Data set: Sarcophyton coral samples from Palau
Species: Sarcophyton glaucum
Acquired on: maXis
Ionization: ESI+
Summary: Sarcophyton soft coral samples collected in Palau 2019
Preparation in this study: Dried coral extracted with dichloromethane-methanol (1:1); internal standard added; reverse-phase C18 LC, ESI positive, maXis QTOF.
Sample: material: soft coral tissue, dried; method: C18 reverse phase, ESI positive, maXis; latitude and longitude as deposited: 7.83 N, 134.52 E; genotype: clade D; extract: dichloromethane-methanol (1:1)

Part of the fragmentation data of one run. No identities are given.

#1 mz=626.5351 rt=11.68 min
84.9930 (102), 99.0116 (222), 191.1575 (36), 209.1677 (35), 239.2173 (28), 257.2278 (28), 311.2088 (89), 623.0338 (150), 624.0305 (60), 626.5349 (999)

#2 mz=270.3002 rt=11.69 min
102.0948 (30), 184.1785 (29), 186.2000 (389), 187.0755 (27), 187.1994 (36), 226.2349 (237), 268.2446 (26), 270.3006 (999)

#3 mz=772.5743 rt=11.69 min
104.0750 (190), 132.0730 (132), 163.9836 (190), 463.2123 (71), 633.5218 (116), 731.5015 (291), 732.5092 (114), 769.6111 (132), 770.6187 (135), 772.5714 (999)

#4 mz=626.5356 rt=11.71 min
84.9935 (109), 99.0116 (190), 121.0726 (25), 144.0762 (35), 209.1703 (39), 311.2090 (111), 623.0355 (123), 623.4927 (35), 624.0365 (33), 626.5361 (999)

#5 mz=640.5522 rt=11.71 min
84.9936 (156), 109.0700 (36), 144.0749 (54), 177.1402 (34), 195.1532 (42), 295.1812 (46), 297.1931 (187), 298.1941 (43), 638.5380 (217), 640.5514 (999)

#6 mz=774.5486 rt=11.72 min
104.0752 (178), 120.9356 (64), 132.0732 (89), 163.9839 (116), 633.5269 (84), 634.5300 (62), 731.5012 (268), 732.4967 (110), 771.6177 (96), 772.5739 (999)

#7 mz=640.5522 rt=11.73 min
84.9930 (177), 95.0522 (65), 99.0118 (47), 144.0757 (35), 177.1393 (52), 195.1535 (84), 297.1938 (239), 298.1974 (49), 638.5349 (230), 640.5515 (999)

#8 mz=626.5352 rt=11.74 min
84.9930 (55), 99.0111 (139), 191.1585 (30), 209.1697 (41), 311.2073 (129), 541.0065 (27), 623.0296 (93), 624.0330 (38), 624.5205 (33), 626.5355 (999)

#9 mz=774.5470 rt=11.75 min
104.0754 (234), 132.0744 (63), 163.9838 (157), 463.2164 (63), 633.5181 (116), 709.5613 (57), 731.4969 (194), 732.5068 (102), 771.6091 (146), 772.5757 (999)

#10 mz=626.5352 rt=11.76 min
84.9929 (147), 99.0111 (226), 144.0738 (31), 209.1732 (36), 311.2101 (113), 312.2155 (31), 623.0317 (164), 624.0302 (46), 624.5316 (36), 626.5358 (999)

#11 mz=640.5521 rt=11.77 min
84.9933 (129), 112.0456 (28), 144.0759 (47), 177.1409 (58), 195.1546 (60), 261.0899 (32), 297.1910 (193), 298.1979 (28), 638.5372 (183), 640.5500 (999)

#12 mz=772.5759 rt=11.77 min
104.0749 (69), 163.9835 (124), 633.5203 (91), 634.5243 (49), 709.5615 (46), 731.5073 (199), 732.5027 (115), 769.6181 (97), 770.6008 (102), 772.5766 (999)

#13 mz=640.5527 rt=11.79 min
84.9928 (132), 99.0106 (34), 144.0735 (32), 177.1398 (72), 195.1530 (28), 267.2501 (26), 285.2653 (37), 297.1937 (226), 638.5360 (180), 640.5510 (999)

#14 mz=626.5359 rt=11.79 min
84.9930 (131), 99.0113 (207), 144.0755 (27), 239.2212 (50), 311.2101 (126), 370.2844 (29), 540.9972 (28), 623.0297 (112), 624.0358 (74), 626.5343 (999)

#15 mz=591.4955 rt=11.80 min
290.2313 (33), 292.2494 (61), 335.2452 (547), 336.2475 (90), 363.2779 (131), 588.5508 (109), 589.3974 (45), 589.4437 (51), 589.5526 (39), 591.4956 (999)

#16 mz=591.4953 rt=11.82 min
290.2349 (31), 292.2531 (51), 320.2250 (33), 335.2441 (490), 336.2483 (132), 363.2736 (39), 588.5478 (65), 589.4233 (43), 589.5450 (37), 591.4960 (999)

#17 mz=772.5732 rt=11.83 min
104.0745 (64), 132.0712 (55), 163.9842 (185), 184.0504 (59), 633.5232 (84), 731.4988 (278), 732.5134 (63), 769.6021 (119), 770.6276 (95), 772.5743 (999)

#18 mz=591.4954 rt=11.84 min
290.2360 (57), 292.2473 (39), 335.2452 (565), 336.2479 (147), 337.3105 (38), 588.4382 (32), 588.5513 (149), 589.4189 (34), 589.5463 (33), 591.4956 (999)

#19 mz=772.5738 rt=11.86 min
104.0740 (132), 132.0745 (66), 163.9848 (207), 365.2614 (72), 633.5275 (69), 731.5008 (339), 732.5070 (114), 769.6003 (145), 770.6193 (162), 772.5754 (999)

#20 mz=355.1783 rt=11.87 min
109.0375 (69), 294.0746 (70), 297.1320 (52), 355.1786 (999)

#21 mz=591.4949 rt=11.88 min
290.2335 (51), 292.2541 (43), 335.2442 (455), 336.2464 (177), 337.3066 (40), 548.4973 (38), 588.5509 (155), 589.3890 (75), 589.5494 (41), 591.4941 (999)

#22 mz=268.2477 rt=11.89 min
97.0684 (125), 100.0804 (145), 148.0619 (110), 184.1854 (114), 186.1992 (862), 211.1315 (102), 224.2206 (222), 226.2346 (999)

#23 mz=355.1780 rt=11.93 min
187.0172 (72), 235.1084 (45), 353.1658 (142), 355.1765 (999)

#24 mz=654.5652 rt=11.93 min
83.0477 (36), 84.9931 (212), 184.1084 (44), 207.1524 (58), 339.2435 (137), 398.3248 (40), 591.4868 (36), 651.5400 (133), 652.5521 (560), 654.5649 (999)

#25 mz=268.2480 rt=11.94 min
105.0401 (100), 123.0850 (94), 142.0956 (86), 184.1809 (124), 186.1993 (679), 187.2023 (85), 226.2345 (999), 227.2373 (210), 268.2487 (100)

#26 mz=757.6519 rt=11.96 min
97.0673 (632), 161.1067 (288), 255.1950 (521), 311.2615 (714), 349.1860 (334), 349.2612 (301), 409.3737 (829), 647.4527 (512), 754.6141 (586), 755.5674 (999)

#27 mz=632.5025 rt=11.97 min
219.0853 (26), 224.1077 (999), 225.1102 (106), 226.1066 (29), 629.4929 (27), 629.5394 (82), 629.6015 (34), 630.5421 (32), 630.5913 (59), 632.5027 (952)

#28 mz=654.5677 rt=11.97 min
84.9927 (175), 90.9415 (51), 163.1229 (58), 165.1402 (45), 237.2054 (67), 339.2442 (185), 591.4940 (87), 651.5367 (105), 652.5505 (787), 654.5654 (999)

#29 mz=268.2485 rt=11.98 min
69.0321 (110), 83.0507 (226), 95.0500 (129), 109.0630 (106), 128.1118 (123), 184.1816 (233), 186.2003 (784), 226.2332 (999), 227.2425 (142), 268.2477 (241)

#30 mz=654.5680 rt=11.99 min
84.9930 (215), 95.0521 (49), 157.0230 (41), 165.1380 (50), 237.2004 (44), 339.2426 (146), 398.3140 (43), 651.5389 (103), 652.5543 (648), 654.5649 (999)
